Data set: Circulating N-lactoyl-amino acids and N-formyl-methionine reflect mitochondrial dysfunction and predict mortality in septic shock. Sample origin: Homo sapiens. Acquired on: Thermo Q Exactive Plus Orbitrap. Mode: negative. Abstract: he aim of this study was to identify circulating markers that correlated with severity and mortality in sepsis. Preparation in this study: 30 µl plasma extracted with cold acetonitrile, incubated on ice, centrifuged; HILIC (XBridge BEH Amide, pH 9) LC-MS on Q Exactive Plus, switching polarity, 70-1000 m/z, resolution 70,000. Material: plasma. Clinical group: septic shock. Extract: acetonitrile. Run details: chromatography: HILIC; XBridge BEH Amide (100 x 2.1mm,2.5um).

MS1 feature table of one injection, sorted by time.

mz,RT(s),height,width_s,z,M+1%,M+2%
101.061,323,9.3e5,32,-,-,-
106.041,323,7.8e4,8,-,-,-
146.082,323,6.2e4,5,-,-,-
376.906,323,6.0e4,6,-,-,-
269.088,324,5.6e5,4,-,-,-
225.062,324,2.2e5,5,-,-,-
84.029,324,6.0e4,7,-,-,-
156.924,325,5.8e5,8,-,-,-
200.033,325,4.7e5,5,-,-,-
343.074,325,4.1e5,6,-,-,-
277.033,325,2.6e5,5,-,-,-
96.009,325,1.5e5,92,-,-,-
283.053,325,1.0e5,7,-,-,-
144.067,325,1.0e5,9,-,-,-
196.983,325,4.8e4,5,-,-,-
337.054,326,9.4e5,6,-,-,-
187.001,326,6.4e5,8,-,-,-
190.011,326,2.6e5,15,-,-,-
435.031,326,2.2e5,6,-,-,-
214.956,326,2.1e5,15,-,-,-
168.991,326,2.1e5,6,-,-,-
217.012,326,1.7e5,6,-,-,-
233.007,326,1.4e5,5,-,-,-
201.017,326,1.2e5,14,-,-,-
356.923,326,1.0e5,14,-,-,-
534.884,326,9.3e4,10,-,-,-
212.033,326,7.5e4,7,-,-,-
102.064,326,7.1e4,26,-,-,-
336.971,327,6.6e5,13,1,12,21
157.014,327,5.3e5,14,-,-,-
434.948,327,4.7e5,9,-,-,-
238.994,327,4.6e5,14,-,-,-
157.003,327,3.9e5,13,-,-,-
394.878,327,3.0e5,16,-,-,-
143.970,327,2.6e5,14,-,-,-
436.906,327,2.4e5,12,-,-,-
492.855,327,2.4e5,15,-,-,-
240.952,327,2.2e5,13,-,-,-
134.944,327,1.6e5,13,-,-,-
171.067,327,1.5e5,9,-,-,-
171.006,327,1.5e5,15,-,-,-
391.896,327,1.1e5,13,-,-,-
644.800,327,9.7e4,16,-,-,-
510.885,327,7.8e4,12,-,-,-
258.945,327,6.6e4,16,-,-,-
646.800,327,5.7e4,13,-,-,-
375.864,327,4.6e4,6,-,-,-
490.857,329,6.0e5,16,-,-,-
256.947,329,3.8e5,16,-,-,-
552.896,329,3.6e5,7,-,-,-
650.877,329,2.0e5,7,-,-,-
435.904,329,1.6e5,9,-,-,-
884.763,329,1.5e5,9,-,-,-
258.964,329,1.1e5,12,-,-,-
436.946,329,1.1e5,5,-,-,-
690.809,329,1.1e5,9,-,-,-
314.931,329,1.1e5,12,-,-,-
980.742,329,9.9e4,9,-,-,-
127.077,329,9.5e4,6,-,-,-
438.904,329,9.1e4,9,-,-,-
99.976,329,7.9e4,9,-,-,-
744.853,330,9.3e5,7,1,16,45
452.902,330,8.1e5,13,1,9,31
588.834,330,7.6e5,14,1,17,46
454.919,330,6.2e5,9,1,12,-
550.878,330,6.0e5,12,1,15,33
784.788,330,5.9e5,8,1,21,54
356.940,330,5.6e5,12,-,-,-
433.906,330,4.5e5,10,-,-,-
354.925,330,3.9e5,14,-,-,-
604.865,330,3.8e5,12,1,17,48
338.929,330,3.7e5,13,-,-,-
648.853,330,3.7e5,13,1,19,57
882.765,330,3.4e5,7,-,-,-
237.953,330,3.0e5,13,-,-,-
108.013,330,2.8e5,5,-,-,-
842.830,330,2.8e5,7,-,-,-
160.968,330,2.5e5,19,-,-,-
158.984,330,2.3e5,9,-,-,-
532.925,330,1.9e5,10,-,-,-
844.828,330,1.6e5,7,-,-,-
531.884,330,1.5e5,10,-,-,-
412.908,330,1.5e5,12,-,-,-
748.850,330,1.3e5,8,-,-,-
742.777,330,1.2e5,13,-,-,-
293.919,330,1.2e5,16,-,-,-
328.900,330,9.2e4,8,-,-,-
592.832,330,9.2e4,10,-,-,-
141.955,330,7.7e4,19,-,-,-
71.878,330,7.5e4,8,-,-,-
159.056,330,7.3e4,8,-,-,-
396.876,330,5.7e4,7,-,-,-
228.028,331,6.8e5,6,-,-,-
132.947,331,4.0e5,14,-,-,-
144.973,331,2.4e5,15,-,-,-
187.109,331,2.3e5,5,-,-,-
158.982,331,2.1e5,13,-,-,-
155.923,331,2.0e5,12,-,-,-
158.069,331,2.0e5,10,-,-,-
620.870,331,1.6e5,5,-,-,-
